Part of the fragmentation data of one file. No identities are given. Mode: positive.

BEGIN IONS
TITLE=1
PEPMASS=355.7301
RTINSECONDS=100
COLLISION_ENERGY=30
229.1267 100
END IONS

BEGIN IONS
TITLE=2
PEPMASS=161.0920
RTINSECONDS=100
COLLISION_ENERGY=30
84.0442 70
144.0653 100
END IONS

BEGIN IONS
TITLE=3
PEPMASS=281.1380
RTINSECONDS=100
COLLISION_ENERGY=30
133.0647 100
229.1283 26
281.1381 25
END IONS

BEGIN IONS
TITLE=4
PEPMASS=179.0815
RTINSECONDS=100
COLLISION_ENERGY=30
136.0632 29
137.0823 6
179.0816 100
END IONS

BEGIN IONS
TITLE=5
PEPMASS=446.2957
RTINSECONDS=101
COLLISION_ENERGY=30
89.0596 100
133.0860 55
229.1217 63
229.1300 72
229.1337 77
229.1381 65
429.2694 99
446.2964 62
END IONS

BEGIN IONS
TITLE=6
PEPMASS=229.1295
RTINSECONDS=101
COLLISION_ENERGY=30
184.1695 12
229.1327 100
END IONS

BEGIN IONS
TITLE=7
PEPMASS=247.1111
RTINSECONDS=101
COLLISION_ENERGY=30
86.0964 42
88.0213 64
132.1022 36
201.1057 23
229.1216 78
229.1381 81
247.1105 100
END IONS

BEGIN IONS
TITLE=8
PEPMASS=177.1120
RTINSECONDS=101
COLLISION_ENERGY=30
45.0335 46
89.0597 28
149.1074 100
177.1125 21
END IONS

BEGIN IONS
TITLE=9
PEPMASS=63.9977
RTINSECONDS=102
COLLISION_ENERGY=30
42.0338 14
46.9950 26
59.0491 7
63.9977 100
END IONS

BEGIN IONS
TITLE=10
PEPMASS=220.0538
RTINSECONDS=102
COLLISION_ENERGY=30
192.0589 43
220.0531 100
END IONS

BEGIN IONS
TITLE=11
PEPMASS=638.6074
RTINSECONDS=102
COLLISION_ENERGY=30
70.9570 6
229.1326 62
283.2627 42
311.2942 47
582.2460 8
638.6073 100
END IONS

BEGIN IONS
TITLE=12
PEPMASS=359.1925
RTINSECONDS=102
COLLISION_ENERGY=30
88.0214 32
116.0528 69
185.0922 38
229.1263 100
229.1344 40
229.9727 11
256.1291 42
END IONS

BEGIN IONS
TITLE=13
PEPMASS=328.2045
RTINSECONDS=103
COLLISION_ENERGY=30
89.0596 93
90.0631 34
133.0859 68
134.0895 44
229.1198 24
229.1324 95
229.1354 68
328.2054 100
END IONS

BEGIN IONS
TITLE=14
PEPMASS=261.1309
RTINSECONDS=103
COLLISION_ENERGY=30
229.1299 16
261.1308 100
END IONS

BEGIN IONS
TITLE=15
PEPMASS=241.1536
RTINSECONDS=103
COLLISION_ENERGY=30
89.0598 53
229.1298 100
241.1547 92
END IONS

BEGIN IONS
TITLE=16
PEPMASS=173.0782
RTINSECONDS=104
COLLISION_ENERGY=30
57.0698 1
84.0807 1
173.0784 100
END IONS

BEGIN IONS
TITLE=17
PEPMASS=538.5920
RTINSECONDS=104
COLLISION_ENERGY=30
229.1197 10
229.1244 26
229.1360 25
229.1405 8
282.2786 3
298.3464 3
538.5911 100
END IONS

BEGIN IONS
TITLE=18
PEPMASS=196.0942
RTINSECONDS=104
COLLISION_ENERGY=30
45.0335 44
196.0949 100
END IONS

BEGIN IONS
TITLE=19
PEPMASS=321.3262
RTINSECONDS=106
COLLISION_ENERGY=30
69.0447 22
229.1217 13
229.1243 25
229.1383 14
229.1407 7
321.3267 100
END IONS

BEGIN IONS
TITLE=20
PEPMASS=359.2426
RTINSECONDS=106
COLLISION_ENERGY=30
88.0215 17
116.0527 57
229.1273 100
291.1952 23
END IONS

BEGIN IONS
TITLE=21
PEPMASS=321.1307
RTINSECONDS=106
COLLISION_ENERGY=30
321.1306 100
END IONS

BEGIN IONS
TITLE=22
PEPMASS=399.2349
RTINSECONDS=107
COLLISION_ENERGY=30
57.0697 6
199.0722 5
229.1233 21
229.1396 11
299.1615 7
399.2336 100
END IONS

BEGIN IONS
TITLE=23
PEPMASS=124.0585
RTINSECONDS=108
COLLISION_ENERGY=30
42.0338 1
80.0494 1
81.0527 6
97.0476 2
124.0584 100
END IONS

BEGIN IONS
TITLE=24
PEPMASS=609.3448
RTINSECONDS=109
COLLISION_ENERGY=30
89.0596 4
105.0699 4
123.0553 100
229.1075 3
229.1134 7
229.1200 14
229.1301 26
229.1363 14
229.1400 14
229.1537 4
263.0470 2
319.1102 3
375.1721 7
487.2968 4
548.8362 2
600.8666 2
609.3379 12
END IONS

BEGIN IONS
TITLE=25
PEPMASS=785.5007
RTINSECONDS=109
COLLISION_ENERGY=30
123.0553 100
155.0104 5
229.1311 47
327.0781 20
383.1406 20
439.2031 17
495.2655 50
551.3279 33
607.3910 14
663.4529 97
785.5047 72
END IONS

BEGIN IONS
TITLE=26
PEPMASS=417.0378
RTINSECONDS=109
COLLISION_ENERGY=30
119.0854 12
120.0889 7
229.1299 100
399.0276 34
417.0376 92
END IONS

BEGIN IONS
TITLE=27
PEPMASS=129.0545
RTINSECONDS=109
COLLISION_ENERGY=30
59.0604 100
60.0444 50
83.0604 70
112.0951 81
END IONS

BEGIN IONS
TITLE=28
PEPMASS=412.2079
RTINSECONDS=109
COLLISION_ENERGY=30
114.0661 100
229.1298 29
END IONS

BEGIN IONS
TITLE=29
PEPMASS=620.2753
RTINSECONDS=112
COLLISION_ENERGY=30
229.1258 12
321.1308 90
322.1341 100
END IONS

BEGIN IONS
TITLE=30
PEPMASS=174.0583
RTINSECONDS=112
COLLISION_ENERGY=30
104.0529 100
133.0637 83
END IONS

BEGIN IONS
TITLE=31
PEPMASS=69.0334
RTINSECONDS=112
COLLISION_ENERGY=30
42.0338 15
69.0335 100
END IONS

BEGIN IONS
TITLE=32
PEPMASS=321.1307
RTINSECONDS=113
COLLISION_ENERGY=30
229.1256 15
321.1307 100
END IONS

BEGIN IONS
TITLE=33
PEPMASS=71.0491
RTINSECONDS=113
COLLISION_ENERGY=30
41.0386 40
71.0491 100
END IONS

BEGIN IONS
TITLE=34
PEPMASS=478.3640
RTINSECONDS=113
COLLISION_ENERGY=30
154.1227 34
171.1491 24
229.1307 44
229.1537 9
478.3634 100
END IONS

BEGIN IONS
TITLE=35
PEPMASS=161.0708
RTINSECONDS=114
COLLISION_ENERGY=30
161.0710 100
END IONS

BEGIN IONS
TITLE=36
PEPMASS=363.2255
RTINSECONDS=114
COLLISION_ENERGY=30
89.0595 6
195.1226 9
229.1241 19
229.1399 6
363.2253 100
END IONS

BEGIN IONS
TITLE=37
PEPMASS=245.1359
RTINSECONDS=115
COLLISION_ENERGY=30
229.1298 46
245.1357 100
END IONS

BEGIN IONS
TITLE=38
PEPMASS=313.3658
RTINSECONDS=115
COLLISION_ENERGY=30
229.1254 15
268.2631 70
313.3650 100
END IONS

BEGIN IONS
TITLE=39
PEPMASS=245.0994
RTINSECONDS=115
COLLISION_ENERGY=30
229.1266 72
245.0999 100
END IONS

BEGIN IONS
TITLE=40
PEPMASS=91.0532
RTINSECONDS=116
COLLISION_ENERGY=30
91.0287 33
91.0541 100
91.0574 15
END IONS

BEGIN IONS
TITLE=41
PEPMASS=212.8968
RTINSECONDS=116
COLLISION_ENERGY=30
213.1019 100
END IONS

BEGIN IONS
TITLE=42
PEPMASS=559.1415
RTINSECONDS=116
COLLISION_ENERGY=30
149.0232 6
229.1231 15
229.1393 9
559.1415 100
END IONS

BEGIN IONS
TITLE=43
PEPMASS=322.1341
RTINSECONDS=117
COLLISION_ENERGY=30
229.1298 4
322.1341 100
END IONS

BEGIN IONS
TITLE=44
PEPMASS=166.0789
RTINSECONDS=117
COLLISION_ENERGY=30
70.0369 82
120.0809 54
124.0871 100
END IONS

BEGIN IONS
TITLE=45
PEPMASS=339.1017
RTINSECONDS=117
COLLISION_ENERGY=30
57.0699 15
69.0698 14
105.0698 41
229.1208 31
229.1238 15
229.1370 40
339.1034 100
END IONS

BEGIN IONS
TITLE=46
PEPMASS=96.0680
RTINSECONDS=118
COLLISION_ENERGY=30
95.0601 20
96.0442 100
96.0553 90
96.0679 42
96.0806 24
END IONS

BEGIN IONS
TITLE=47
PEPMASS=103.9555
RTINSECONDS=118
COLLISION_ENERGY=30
44.0495 3
58.0651 1
62.0600 11
62.9290 100
76.0215 1
80.9397 2
86.0598 3
87.0441 1
103.9556 4
END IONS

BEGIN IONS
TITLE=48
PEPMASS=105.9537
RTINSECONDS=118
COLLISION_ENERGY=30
64.9272 100
105.9540 4
END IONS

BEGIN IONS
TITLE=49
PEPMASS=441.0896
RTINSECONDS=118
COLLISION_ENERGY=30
142.9484 27
229.1207 58
229.1342 36
229.1367 93
321.1308 100
441.0894 23
END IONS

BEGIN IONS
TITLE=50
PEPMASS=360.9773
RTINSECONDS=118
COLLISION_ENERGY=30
88.0214 39
116.0527 84
229.1299 48
360.9772 100
END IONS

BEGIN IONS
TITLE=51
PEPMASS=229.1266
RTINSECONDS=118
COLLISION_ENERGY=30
184.1697 100
END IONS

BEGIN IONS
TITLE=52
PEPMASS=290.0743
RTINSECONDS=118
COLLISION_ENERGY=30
229.1270 33
265.0425 24
267.0577 60
290.0739 100
END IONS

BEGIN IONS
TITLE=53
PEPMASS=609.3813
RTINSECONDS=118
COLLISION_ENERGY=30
105.0701 29
592.3624 34
609.3867 100
END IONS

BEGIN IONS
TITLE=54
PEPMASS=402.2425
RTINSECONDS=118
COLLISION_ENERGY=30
229.1197 5
229.1236 13
229.1268 12
229.1297 20
229.1351 13
229.1388 8
244.1119 7
283.2626 4
288.1744 11
358.1798 13
402.2423 100
END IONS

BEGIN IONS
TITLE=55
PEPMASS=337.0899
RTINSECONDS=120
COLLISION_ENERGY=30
229.1333 11
337.0851 100
END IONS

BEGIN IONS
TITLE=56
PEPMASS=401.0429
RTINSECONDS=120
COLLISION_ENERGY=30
229.1336 25
401.0428 100
END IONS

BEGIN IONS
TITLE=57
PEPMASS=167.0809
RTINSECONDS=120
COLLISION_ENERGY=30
125.0347 4
125.0823 19
167.0815 100
END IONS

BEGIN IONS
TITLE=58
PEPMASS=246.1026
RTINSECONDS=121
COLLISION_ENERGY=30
229.1245 47
229.1362 38
246.1024 100
END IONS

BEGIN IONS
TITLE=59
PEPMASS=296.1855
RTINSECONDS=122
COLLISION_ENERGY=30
59.0491 4
69.0335 5
87.0440 3
97.0282 3
101.0597 4
136.0619 4
150.0774 100
229.1344 5
296.1836 6
END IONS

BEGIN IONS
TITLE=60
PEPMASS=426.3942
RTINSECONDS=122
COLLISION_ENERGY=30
229.1271 28
323.2938 62
426.3940 100
END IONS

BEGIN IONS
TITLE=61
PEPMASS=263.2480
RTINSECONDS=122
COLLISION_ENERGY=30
151.1229 18
219.0918 16
229.1220 39
229.1333 91
229.1383 35
235.0863 25
263.2484 100
END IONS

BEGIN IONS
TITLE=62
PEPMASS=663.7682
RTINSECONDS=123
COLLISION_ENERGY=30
87.0437 2
89.0595 4
133.0854 2
229.1245 14
229.1407 4
251.0475 5
327.0780 46
327.1029 2
383.1405 30
439.2028 43
495.2654 100
551.2739 1
551.3279 30
607.3906 35
658.0939 6
663.7670 11
END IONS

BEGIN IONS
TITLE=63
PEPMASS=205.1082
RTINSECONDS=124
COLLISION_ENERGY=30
57.0699 10
76.0215 4
100.0757 5
118.0686 10
149.0233 15
160.0870 16
205.1084 100
END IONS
